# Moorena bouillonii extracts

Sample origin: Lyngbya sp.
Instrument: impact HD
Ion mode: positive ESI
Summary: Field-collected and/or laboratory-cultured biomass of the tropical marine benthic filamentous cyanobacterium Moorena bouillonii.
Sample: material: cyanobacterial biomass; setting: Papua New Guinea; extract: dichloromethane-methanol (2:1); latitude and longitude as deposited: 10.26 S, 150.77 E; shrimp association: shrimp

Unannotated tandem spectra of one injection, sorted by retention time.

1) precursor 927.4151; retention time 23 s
No.	Product m/z	RA
1	100.0826	1.000
2	101.0861	0.079
3	114.1009	0.035
4	196.0229	0.061
5	214.0366	0.095
6	224.0577	0.211
7	225.0600	0.051
8	242.0694	0.282
9	345.2283	0.031
10	516.2373	0.068
11	686.3311	0.089
12	687.3340	0.035
13	925.3923	0.030
14	927.4134	0.873

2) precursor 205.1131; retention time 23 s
No.	Product m/z	RA
1	105.0413	0.068
2	106.0360	0.108
3	120.0536	0.065
4	121.0622	1.000
5	122.0658	0.089
6	129.0436	0.037
7	132.0542	0.049
8	134.0711	0.248
9	135.0773	0.032
10	144.0196	0.041
11	146.0754	0.035
12	148.0904	0.039
13	162.0705	0.036

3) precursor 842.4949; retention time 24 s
No.	Product m/z	RA
1	164.0852	0.223
2	178.1026	0.256
3	210.0950	0.225
4	261.1458	0.070
5	289.1418	0.199
6	306.1584	0.164
7	307.1552	0.232
8	325.1654	0.391
9	326.1680	0.076
10	377.2362	0.481
11	378.2393	0.107
12	405.2325	0.440
13	406.2350	0.127
14	424.2756	0.105
15	474.2932	0.357
16	475.2945	0.112
17	490.3239	0.072
18	502.2882	0.682
19	503.2919	0.225
20	518.3200	0.280
21	519.3217	0.081
22	589.3601	0.148
23	615.3752	1.000
24	616.3784	0.421
25	617.3812	0.082
26	633.3850	0.074
27	824.4846	0.077
28	842.4959	0.230

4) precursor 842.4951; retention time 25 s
No.	Product m/z	RA
1	164.0856	0.404
2	178.1028	0.073
3	210.0953	0.308
4	261.1457	0.091
5	289.1428	0.257
6	306.1590	0.174
7	307.1547	0.282
8	325.1654	0.464
9	326.1690	0.096
10	377.2362	0.400
11	378.2408	0.089
12	405.2325	0.499
13	406.2360	0.141
14	424.2762	0.133
15	474.2924	0.520
16	475.2951	0.130
17	490.3239	0.074
18	502.2886	0.862
19	503.2908	0.283
20	518.3201	0.244
21	587.3792	0.103
22	589.3593	0.147
23	615.3752	1.000
24	616.3780	0.392
25	617.3787	0.085
26	633.3862	0.070
27	824.4824	0.075
28	842.4949	0.247

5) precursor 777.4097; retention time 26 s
No.	Product m/z	RA
1	88.0446	0.174
2	164.0856	1.000
3	165.0886	0.071
4	176.0493	0.088
5	208.0794	0.052
6	210.0955	0.096
7	236.0767	0.113
8	263.1613	0.086
9	277.1785	0.230
10	305.1730	0.080
11	308.1172	0.062
12	312.1488	0.051
13	340.1446	0.104
14	358.1558	0.089
15	362.1982	0.056
16	372.1719	0.056
17	376.2154	0.141
18	377.2199	0.051
19	413.2060	0.133
20	455.2132	0.147
21	469.2281	0.052
22	473.2241	0.912
23	474.2271	0.239
24	475.2313	0.082
25	487.2400	0.282
26	488.2433	0.109
27	586.3094	0.050
28	777.4066	0.145

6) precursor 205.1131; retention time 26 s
No.	Product m/z	RA
1	79.0206	0.079
2	91.0250	0.128
3	103.0241	0.056
4	105.0393	0.073
5	106.0382	0.061
6	107.0448	0.048
7	107.0574	0.126
8	120.0544	0.160
9	121.0622	1.000
10	122.0673	0.124
11	128.0350	0.065
12	131.0611	0.060
13	133.0770	0.048
14	134.0718	0.278
15	135.0771	0.101
16	148.0883	0.085
17	149.0936	0.055
18	163.1060	0.046
19	177.0696	0.058

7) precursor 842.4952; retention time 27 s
No.	Product m/z	RA
1	164.0856	0.535
2	210.0946	0.259
3	261.1457	0.118
4	289.1422	0.274
5	306.1589	0.194
6	307.1554	0.349
7	325.1656	0.480
8	326.1672	0.083
9	377.2355	0.438
10	378.2378	0.122
11	405.2317	0.501
12	406.2363	0.160
13	424.2730	0.176
14	474.2917	0.607
15	475.2962	0.157
16	476.2747	0.081
17	502.2883	0.898
18	503.2909	0.300
19	504.2947	0.078
20	518.3199	0.267
21	519.3222	0.075
22	587.3799	0.120
23	589.3591	0.156
24	615.3755	1.000
25	616.3771	0.394
26	617.3859	0.090
27	633.3875	0.081
28	842.4930	0.195

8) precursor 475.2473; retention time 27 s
No.	Product m/z	RA
1	126.0661	0.011
2	183.0789	0.046
3	201.0910	0.022
4	227.1087	0.112
5	228.1138	0.014
6	245.1205	0.021
7	271.1018	0.041
8	315.1315	0.240
9	316.1359	0.042
10	359.1604	0.174
11	360.1647	0.034
12	427.1403	0.010
13	473.2433	0.011
14	473.2803	0.008
15	475.2475	1.000

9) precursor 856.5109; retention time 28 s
No.	Product m/z	RA
1	178.1022	0.833
2	179.1055	0.091
3	210.0945	0.155
4	224.1119	0.071
5	293.1737	0.113
6	307.1548	0.059
7	320.1762	0.132
8	325.1662	0.241
9	326.1676	0.047
10	391.2529	0.842
11	392.2545	0.220
12	393.2595	0.034
13	406.2625	0.108
14	419.2489	0.394
15	420.2517	0.081
16	504.3407	0.048
17	532.3359	0.303
18	533.3399	0.118
19	585.4012	0.083
20	603.3743	0.163
21	604.3778	0.061
22	629.3912	1.000
23	630.3939	0.443
24	631.3982	0.113
25	647.4008	0.069
26	838.4987	0.043
27	856.5101	0.203

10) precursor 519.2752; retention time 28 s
No.	Product m/z	RA
1	95.0191	0.007
2	123.0548	0.008
3	135.0555	0.007
4	149.0714	0.006
5	164.0866	0.013
6	183.0797	0.019
7	201.0908	0.009
8	227.1093	0.085
9	228.1134	0.014
10	245.1225	0.012
11	271.1012	0.010
12	271.1392	0.088
13	272.1415	0.013
14	289.1484	0.010
15	315.1309	0.116
16	316.1330	0.018
17	359.1588	0.154
18	360.1640	0.032
19	361.1636	0.010
20	391.2030	0.007
21	403.1880	0.071
22	404.1894	0.015
23	405.1926	0.007
24	458.2445	0.007
25	485.2807	0.007
26	517.2699	0.013
27	517.3117	0.024
28	519.2753	1.000

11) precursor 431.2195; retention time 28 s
No.	Product m/z	RA
1	105.0412	0.014
2	119.0590	0.009
3	123.0542	0.011
4	137.0365	0.007
5	157.0783	0.008
6	161.0378	0.008
7	161.0726	0.007
8	177.0686	0.012
9	178.1033	0.020
10	183.0795	0.069
11	201.0920	0.033
12	259.0988	0.009
13	271.1020	0.093
14	271.1386	0.141
15	272.1057	0.022
16	272.1404	0.017
17	285.1574	0.010
18	287.0885	0.011
19	293.0442	0.025
20	315.1304	0.207
21	316.1366	0.037
22	317.1622	0.009
23	389.1633	0.028
24	393.2176	0.007
25	403.1861	0.010
26	429.1786	0.007
27	429.2170	0.017
28	431.2196	1.000

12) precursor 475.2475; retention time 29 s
No.	Product m/z	RA
1	95.0182	0.011
2	100.0824	0.009
3	105.0417	0.010
4	109.0381	0.009
5	145.0781	0.008
6	151.0515	0.007
7	165.0671	0.008
8	171.0610	0.008
9	183.0808	0.036
10	201.0914	0.020
11	227.1087	0.086
12	228.1122	0.018
13	245.1218	0.021
14	257.0969	0.008
15	271.1026	0.035
16	308.1645	0.014
17	315.1316	0.177
18	316.1340	0.023
19	316.1709	0.011
20	359.1587	0.169
21	360.1630	0.044
22	427.1418	0.035
23	428.1424	0.007
24	437.2474	0.015
25	443.2102	0.007
26	473.1834	0.019
27	473.2373	0.019
28	475.2477	1.000

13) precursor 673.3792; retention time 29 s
No.	Product m/z	RA
1	161.0744	0.008
2	207.0822	0.012
3	208.1109	0.009
4	300.1088	0.011
5	303.1205	0.019
6	321.2007	0.015
7	329.1554	0.009
8	367.2162	0.013
9	371.1703	0.008
10	395.1988	0.035
11	396.2063	0.010
12	416.2053	0.011
13	420.2303	0.008
14	577.3359	0.028
15	578.3355	0.013
16	595.3478	0.010
17	607.3200	0.015
18	613.3126	0.036
19	614.3094	0.014
20	615.3120	0.008
21	629.3511	0.155
22	630.3574	0.058
23	631.3226	0.013
24	631.3551	0.020
25	655.3626	0.018
26	670.3516	0.011
27	671.3215	0.024
28	673.3791	1.000

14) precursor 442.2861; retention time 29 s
No.	Product m/z	RA
1	72.0464	0.135
2	86.0653	0.469
3	93.0384	0.118
4	100.0833	0.141
5	105.0403	0.269
6	107.0578	0.164
7	109.0375	0.139
8	109.0741	0.118
9	111.0161	0.116
10	121.0392	0.235
11	123.0171	0.136
12	135.0560	0.149
13	137.0705	0.129
14	145.0784	0.217
15	149.0359	0.124
16	151.0895	0.115
17	157.0789	0.185
18	159.0929	0.135
19	161.0751	0.112
20	163.0518	0.165
21	163.0905	0.151
22	165.0684	0.123
23	182.0966	0.206
24	186.1298	1.000
25	193.0646	0.158
26	207.0819	0.179
27	214.1265	0.356
28	215.1283	0.114

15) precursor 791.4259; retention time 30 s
No.	Product m/z	RA
1	88.0446	0.096
2	98.0299	0.033
3	131.0244	0.033
4	164.0855	0.769
5	165.0893	0.072
6	176.0507	0.067
7	178.1021	0.057
8	222.0955	0.062
9	224.1113	0.117
10	250.0932	0.107
11	277.1784	0.238
12	278.1807	0.053
13	305.1750	0.120
14	308.1168	0.051
15	326.1649	0.037
16	354.1611	0.150
17	372.1728	0.103
18	376.2145	0.172
19	377.2180	0.043
20	420.2445	0.055
21	469.2277	0.124
22	470.2334	0.046
23	487.2402	1.000
24	488.2434	0.312
25	489.2459	0.052
26	600.3260	0.042
27	773.4125	0.040
28	791.4249	0.151

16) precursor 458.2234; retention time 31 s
No.	Product m/z	RA
1	95.0178	0.039
2	100.0820	0.051
3	109.0733	0.033
4	140.9909	0.137
5	145.0761	0.039
6	153.9721	0.033
7	155.0086	0.064
8	155.0947	0.090
9	171.9849	0.046
10	173.0214	0.177
11	178.0114	0.042
12	189.9978	0.067
13	196.0228	0.115
14	200.0193	0.041
15	210.0406	0.041
16	214.0352	0.185
17	272.1843	0.075
18	281.0786	0.035
19	308.1642	1.000
20	309.0768	0.085
21	309.1676	0.190
22	310.1616	0.391
23	311.1664	0.033
24	409.1310	0.041
25	426.1948	0.281
26	427.2021	0.054
27	428.1967	0.100
28	458.2231	0.706

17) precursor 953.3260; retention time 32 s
No.	Product m/z	RA
1	100.0828	1.000
2	101.0865	0.059
3	196.0237	0.054
4	200.0192	0.038
5	214.0362	0.074
6	345.2288	0.031
7	516.2337	0.040
8	917.3479	0.237
9	918.3516	0.116
10	919.3460	0.113
11	920.3499	0.040
12	953.3260	0.498

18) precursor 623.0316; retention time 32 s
No.	Product m/z	RA
1	269.9228	0.039
2	289.9316	0.056
3	290.9165	0.037
4	329.1842	0.041
5	331.9443	0.092
6	351.9513	0.056
7	393.9635	0.150
8	413.9706	0.114
9	415.9669	0.115
10	438.1059	0.039
11	455.9826	0.146
12	457.9782	0.052
13	475.9894	0.175
14	477.9855	0.320
15	540.0043	0.858
16	541.0048	0.093
17	558.0159	0.272
18	621.3453	0.827
19	623.0311	1.000

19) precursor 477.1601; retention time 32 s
No.	Product m/z	RA
1	100.0827	0.777
2	101.0859	0.047
3	107.0572	0.043
4	135.9972	0.038
5	155.9889	0.079
6	163.9944	0.086
7	171.9848	0.037
8	174.0019	0.038
9	182.0071	0.436
10	183.0101	0.038
11	196.0235	0.464
12	197.0269	0.042
13	200.0191	1.000
14	201.0224	0.097
15	202.0169	0.043
16	214.0361	0.232

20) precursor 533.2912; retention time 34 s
No.	Product m/z	RA
1	183.0797	0.015
2	191.0963	0.007
3	196.1511	0.006
4	197.0968	0.006
5	201.0910	0.008
6	227.1091	0.043
7	228.1137	0.005
8	241.1261	0.063
9	242.1288	0.008
10	245.1201	0.007
11	259.1352	0.005
12	263.1587	0.058
13	264.1619	0.009
14	271.1021	0.012
15	285.1549	0.065
16	286.1589	0.009
17	293.0446	0.144
18	294.0482	0.022
19	315.1309	0.088
20	316.1349	0.013
21	329.1484	0.031
22	359.1595	0.067
23	360.1625	0.011
24	373.1754	0.098
25	374.1791	0.016
26	417.2034	0.052
27	418.2072	0.011
28	533.2903	1.000

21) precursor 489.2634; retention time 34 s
No.	Product m/z	RA
1	100.0828	0.010
2	183.0791	0.036
3	197.0959	0.020
4	201.0916	0.018
5	215.1096	0.007
6	241.1260	0.099
7	242.1292	0.017
8	259.1384	0.011
9	271.1018	0.041
10	271.1390	0.009
11	315.1309	0.118
12	316.1330	0.018
13	329.1466	0.083
14	329.1833	0.035
15	330.1501	0.013
16	330.1861	0.008
17	373.1750	0.135
18	374.1795	0.025
19	424.0906	0.008
20	428.2711	0.008
21	487.2656	0.006
22	489.2632	1.000

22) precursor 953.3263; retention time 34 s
No.	Product m/z	RA
1	100.0831	1.000
2	101.0865	0.071
3	196.0241	0.064
4	200.0197	0.047
5	210.0402	0.074
6	214.0360	0.096
7	228.0528	0.071
8	331.2127	0.031
9	345.2296	0.033
10	516.2333	0.056
11	533.2385	0.041
12	538.2154	0.035
13	893.3181	0.032
14	895.3239	0.035
15	917.3488	0.279
16	918.3549	0.145
17	919.3479	0.127
18	920.3495	0.046
19	953.3301	0.622

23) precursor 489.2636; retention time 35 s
No.	Product m/z	RA
1	100.0829	0.011
2	114.1002	0.007
3	183.0794	0.035
4	197.0962	0.028
5	200.0182	0.006
6	201.0922	0.013
7	214.0344	0.006
8	215.1105	0.008
9	241.1259	0.109
10	242.1303	0.015
11	259.1380	0.016
12	271.1019	0.045
13	271.1399	0.013
14	272.1035	0.007
15	315.1313	0.138
16	316.1350	0.021
17	329.1467	0.093
18	329.1836	0.046
19	330.1510	0.016
20	330.1864	0.010
21	373.1759	0.146
22	374.1786	0.026
23	428.2711	0.036
24	429.2734	0.009
25	487.2697	0.005
26	489.2633	1.000

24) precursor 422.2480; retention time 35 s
No.	Product m/z	RA
1	86.0650	0.052
2	100.0829	0.104
3	114.1001	1.000
4	115.1037	0.102
5	160.1111	0.056
6	422.2474	0.190

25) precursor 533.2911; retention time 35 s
No.	Product m/z	RA
1	170.0965	0.008
2	183.0800	0.013
3	191.0944	0.009
4	196.1476	0.007
5	227.1096	0.047
6	241.1250	0.051
7	245.1219	0.007
8	263.1593	0.091
9	264.1626	0.014
10	271.1030	0.018
11	285.1550	0.070
12	286.1575	0.011
13	293.0446	0.215
14	294.0461	0.025
15	295.0443	0.012
16	303.1672	0.008
17	315.1328	0.082
18	316.1335	0.012
19	329.1471	0.029
20	330.1543	0.008
21	359.1593	0.087
22	360.1612	0.011
23	373.1747	0.073
24	374.1809	0.018
25	417.2046	0.064
26	418.2043	0.010
27	531.2897	0.013
28	533.2907	1.000

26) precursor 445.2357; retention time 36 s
No.	Product m/z	RA
1	100.0824	0.010
2	119.0591	0.010
3	131.0611	0.007
4	145.0775	0.010
5	159.0944	0.008
6	173.1107	0.008
7	182.0071	0.007
8	186.1282	0.007
9	196.0215	0.011
10	197.0965	0.052
11	200.0206	0.007
12	214.0346	0.017
13	215.1085	0.012
14	227.1082	0.039
15	243.1086	0.009
16	271.1023	0.098
17	272.1042	0.016
18	285.1550	0.175
19	286.1582	0.031
20	299.1716	0.007
21	329.1473	0.135
22	330.1511	0.025
23	331.1507	0.008
24	388.2776	0.028
25	410.1831	0.010
26	417.2001	0.009
27	443.2326	0.008
28	445.2358	1.000

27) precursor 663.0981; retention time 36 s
No.	Product m/z	RA
1	211.9815	0.081
2	250.0370	0.051
3	400.0525	0.065
4	402.1294	0.030
5	438.1066	1.000
6	439.1093	0.217
7	440.1043	0.317
8	441.1066	0.054
9	567.1000	0.067
10	627.1211	0.845
11	628.1237	0.278
12	629.1185	0.324
13	630.1208	0.076
14	663.0984	0.259

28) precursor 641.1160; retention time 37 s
No.	Product m/z	RA
1	107.0573	0.041
2	143.0386	0.038
3	153.9732	0.047
4	155.9884	0.051
5	170.0062	0.032
6	171.9850	0.197
7	174.0012	0.059
8	178.0116	0.087
9	182.0070	0.262
10	189.9977	0.540
11	191.0005	0.035
12	196.0238	0.276
13	197.0266	0.032
14	200.0191	0.342
15	201.0218	0.034
16	207.0164	0.050
17	210.0406	1.000
18	211.0436	0.105
19	212.0382	0.035
20	214.0360	0.499
21	215.0386	0.051
22	228.0526	0.596
23	229.0553	0.064
24	414.0482	0.042
25	416.0447	0.036
26	452.1005	0.041

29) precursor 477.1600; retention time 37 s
No.	Product m/z	RA
1	86.0652	0.228
2	107.0575	0.076
3	114.1005	0.042
4	128.0817	0.047
5	140.0827	0.144
6	150.0144	0.074
7	155.9890	0.124
8	171.0358	0.037
9	171.9857	0.237
10	174.0007	0.073
11	178.0116	0.170
12	182.0073	0.173
13	189.9973	0.352
14	196.0239	0.590
15	197.0277	0.065
16	200.0191	0.246
17	210.0407	0.673
18	211.0431	0.069
19	214.0360	1.000
20	215.0395	0.109
21	216.0336	0.048
22	228.0526	0.239
23	229.0554	0.036
24	357.1032	0.099
25	360.0591	0.038
26	371.1189	0.045
27	378.0695	0.040
28	389.1303	0.115

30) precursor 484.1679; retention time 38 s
No.	Product m/z	RA
1	100.0828	1.000
2	101.0859	0.072
3	107.0572	0.057
4	150.0137	0.063
5	155.9889	0.117
6	171.9853	0.035
7	174.0013	0.071
8	178.0117	0.190
9	182.0071	0.150
10	189.9976	0.031
11	196.0239	0.527
12	197.0268	0.062
13	200.0192	0.218
14	210.0407	0.644
15	211.0442	0.078
16	214.0360	0.980
17	215.0389	0.107
18	216.0331	0.047
19	228.0528	0.233
